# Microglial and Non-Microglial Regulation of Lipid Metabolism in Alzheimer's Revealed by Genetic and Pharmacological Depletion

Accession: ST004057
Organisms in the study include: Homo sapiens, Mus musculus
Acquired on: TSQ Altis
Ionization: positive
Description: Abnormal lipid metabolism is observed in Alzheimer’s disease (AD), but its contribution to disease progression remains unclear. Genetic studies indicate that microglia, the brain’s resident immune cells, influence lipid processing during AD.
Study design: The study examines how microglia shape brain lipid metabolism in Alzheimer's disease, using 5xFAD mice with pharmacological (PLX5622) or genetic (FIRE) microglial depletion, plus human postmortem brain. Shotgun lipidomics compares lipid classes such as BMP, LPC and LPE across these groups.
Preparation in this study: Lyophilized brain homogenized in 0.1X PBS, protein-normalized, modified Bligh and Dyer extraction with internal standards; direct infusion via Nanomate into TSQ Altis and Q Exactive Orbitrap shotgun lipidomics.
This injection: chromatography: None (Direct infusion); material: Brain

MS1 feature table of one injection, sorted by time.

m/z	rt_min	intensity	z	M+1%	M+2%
994.6	5.94	1.8e5	-	-	-
858.9	5.94	1.6e5	-	-	-
995.2	5.94	1.3e5	-	-	-
983.5	5.94	1.3e5	-	-	-
917.7	5.94	1.2e5	-	-	-
963.1	5.94	7.0e4	-	-	-
684.8	5.95	2.0e5	-	-	-
778.0	5.95	1.9e5	-	-	-
920.3	5.95	1.6e5	-	-	-
688.7	5.95	1.4e5	-	-	-
857.2	5.95	1.4e5	-	-	-
622.6	5.95	1.4e5	-	-	-
909.9	5.95	1.3e5	-	-	-
974.3	5.95	1.3e5	-	-	-
659.9	5.95	1.2e5	-	-	-
954.1	5.95	1.2e5	-	-	-
801.8	5.97	2.1e5	-	-	-
873.0	5.97	2.0e5	-	-	-
674.7	5.97	1.4e5	-	-	-
894.2	5.97	1.4e5	-	-	-
987.0	5.97	1.1e5	-	-	-
804.8	5.98	2.1e5	-	-	-
935.5	5.98	1.4e5	-	-	-
706.2	5.98	1.3e5	-	-	-
907.2	5.98	1.2e5	-	-	-
940.0	5.98	1.1e5	-	-	-
734.8	5.99	2.1e5	-	-	-
662.9	5.99	1.8e5	-	-	-
915.1	5.99	1.7e5	-	-	-
845.4	5.99	1.6e5	-	-	-
708.1	5.99	1.4e5	-	-	-
895.8	5.99	1.3e5	-	-	-
824.0	5.99	1.3e5	-	-	-
625.6	6.01	2.0e5	-	-	-
656.7	6.01	1.6e5	-	-	-
994.1	6.01	1.5e5	-	-	-
610.9	6.01	1.5e5	-	-	-
715.6	6.02	2.2e5	1	60	-
689.9	6.02	1.7e5	-	-	-
942.0	6.02	1.1e5	1	77	-
